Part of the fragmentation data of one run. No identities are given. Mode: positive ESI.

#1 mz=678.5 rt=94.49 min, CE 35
Mass	RA
335.3	426
573.2	604
610.9	466
661.2	9999

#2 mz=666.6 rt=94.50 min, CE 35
Mass	RA
287.2	4013
389.2	1395
429.4	1544
457.6	2419
491.2	1254
497.0	981
535.0	3401
559.3	1019
579.4	1433
604.4	2199
631.5	981
633.5	2115
649.4	9999
650.3	1257

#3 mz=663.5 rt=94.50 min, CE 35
Mass	RA
495.2	742
551.3	5263
607.3	9999

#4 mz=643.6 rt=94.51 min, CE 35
Mass	RA
213.0	1858
291.4	1560
305.0	1957
309.1	1782
335.4	9999
336.4	6899
337.1	2160
351.4	1922
371.3	1622
577.2	5688
581.3	2230
595.4	2285
626.5	3674
627.4	1849

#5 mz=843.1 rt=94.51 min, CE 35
Mass	RA
311.1	2754
401.3	3864
516.9	3781
545.5	2998
580.2	4416
594.6	5253
654.1	4917
679.3	6948
757.6	3486
783.6	5825
797.4	4355
798.8	3115
824.4	9999
825.3	4357

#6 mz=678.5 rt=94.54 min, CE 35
Mass	RA
279.2	411
291.2	1152
535.2	494
617.3	520
661.1	9999

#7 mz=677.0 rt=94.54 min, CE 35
Mass	RA
287.4	2595
400.5	2776
447.5	1964
498.5	2226
511.1	2001
539.2	2229
613.3	3000
619.6	6713
627.5	2007
640.5	3015
645.0	2149
648.9	2588
658.5	9999
659.6	4372

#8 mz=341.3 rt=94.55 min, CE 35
Mass	RA
108.9	446
121.0	416
135.0	481
143.0	679
169.0	525
173.1	1301
247.3	718
323.2	9999
325.1	445

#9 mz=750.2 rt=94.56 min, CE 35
Mass	RA
226.3	3725
267.4	3567
283.1	3567
303.4	5185
477.4	4331
493.3	4038
519.2	5746
633.1	8359
663.2	5551
665.5	9999
690.1	4191
708.3	7421
714.1	7338
731.5	4299

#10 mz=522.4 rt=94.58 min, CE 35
Mass	RA
183.9	2452
504.6	1293
505.4	9999

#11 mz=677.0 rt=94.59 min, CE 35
Mass	RA
218.9	2956
374.4	3022
408.8	3842
420.4	4694
431.4	6772
501.4	3828
545.5	4304
571.2	3300
615.6	4763
641.1	3625
645.5	5092
653.3	3161
658.5	9999
659.5	4853

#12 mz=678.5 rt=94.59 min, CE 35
Mass	RA
291.2	981
309.0	485
661.1	9999

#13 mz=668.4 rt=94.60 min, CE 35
Mass	RA
265.4	2993
321.1	2323
387.2	9999
389.3	1271
440.5	1905
535.9	1752
555.7	1231
618.2	1770
622.5	1648
632.1	1394
633.0	2315
649.6	2719
650.5	5546
651.2	1960

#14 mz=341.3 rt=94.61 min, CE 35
Mass	RA
135.1	577
142.9	687
159.0	570
172.9	1177
247.1	653
305.2	601
323.2	9999

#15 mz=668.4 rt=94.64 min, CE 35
Mass	RA
288.3	492
387.2	9999
407.1	646
417.3	605
531.4	630
594.2	442
595.5	435
601.5	638
607.4	1072
619.2	720
622.1	459
632.8	1241
649.7	2090
650.5	1488

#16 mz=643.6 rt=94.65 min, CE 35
Mass	RA
264.0	469
308.2	590
309.5	632
333.5	677
335.3	9999
336.3	4719
390.1	802
410.4	496
431.1	542
447.6	490
580.1	511
597.2	551
607.5	1667
625.4	3115

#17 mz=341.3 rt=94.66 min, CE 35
Mass	RA
121.1	447
135.0	429
158.9	438
173.0	1229
305.2	568
323.2	9999

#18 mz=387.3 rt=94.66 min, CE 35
Mass	RA
118.9	980
126.9	6118
134.9	5414
144.9	9999
151.0	994
224.9	875
243.2	4458
303.4	694
321.3	4982
327.3	960
351.2	1348
359.3	752
369.2	9506
370.0	807

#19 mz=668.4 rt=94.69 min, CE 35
Mass	RA
247.1	738
311.3	514
321.5	405
387.2	9999
388.7	406
555.6	471
632.7	743
649.4	865
650.4	1160

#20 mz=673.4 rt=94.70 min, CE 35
Mass	RA
287.1	662
409.3	9999
427.3	808
654.7	1310
655.4	401

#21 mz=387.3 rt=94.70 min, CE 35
Mass	RA
118.9	1267
126.8	8178
129.0	648
132.9	914
135.0	4150
145.0	9999
151.0	1660
224.9	1692
243.2	5053
303.0	1305
321.2	6269
351.1	899
368.6	831
369.3	6811

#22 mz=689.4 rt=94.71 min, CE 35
Mass	RA
211.2	1484
312.3	1225
329.3	1279
343.1	1330
344.0	1555
432.1	2651
455.2	1411
523.6	1387
567.1	3332
587.6	1365
658.5	1296
660.7	1776
671.0	9999
671.9	2049

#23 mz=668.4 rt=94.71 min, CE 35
Mass	RA
219.1	1011
243.2	1042
387.2	4345
388.2	9999
415.4	922
503.5	746
510.4	893
599.8	803
608.0	804
632.7	829
634.2	1030
639.1	1012
650.8	2292
651.5	870

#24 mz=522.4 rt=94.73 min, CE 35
Mass	RA
184.0	3537
504.4	9999

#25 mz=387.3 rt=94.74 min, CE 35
Mass	RA
108.8	489
118.9	488
126.9	5976
135.0	2820
145.0	9999
207.1	607
223.2	666
225.2	1094
243.3	4145
303.4	543
321.1	4279
351.3	1097
368.6	729
369.3	7074

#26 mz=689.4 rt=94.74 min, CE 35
Mass	RA
281.4	1402
336.3	2281
339.2	1871
405.3	1495
418.6	1204
432.1	1633
446.5	1752
477.3	2020
491.3	1793
568.1	1861
643.0	1548
645.0	1520
670.2	5576
671.5	9999

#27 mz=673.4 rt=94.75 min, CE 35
Mass	RA
287.2	425
409.3	9999
427.3	854

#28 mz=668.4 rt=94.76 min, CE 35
Mass	RA
275.2	408
327.4	755
387.1	3960
388.3	9999
389.2	408
497.8	448
565.5	523
575.2	438
588.0	1538
608.4	724
623.4	1165
632.7	934
633.9	1565
651.2	3410

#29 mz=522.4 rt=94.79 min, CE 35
Mass	RA
184.0	3403
504.4	9999

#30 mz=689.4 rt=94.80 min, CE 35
Mass	RA
373.3	2297
406.6	4514
425.3	2971
428.6	2479
459.4	2387
557.4	2778
567.0	3310
591.2	2303
624.9	3335
628.8	2639
643.2	4438
670.9	9999
671.7	4597
672.5	2167

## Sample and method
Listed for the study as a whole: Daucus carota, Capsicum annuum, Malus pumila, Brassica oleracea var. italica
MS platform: LTQ-FT (Thermo Fisher Scientific)
Sample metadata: tissue: fruit; organism: Capsicum annuum; isolate: KDRI2022_SE62_KP009
Dataset: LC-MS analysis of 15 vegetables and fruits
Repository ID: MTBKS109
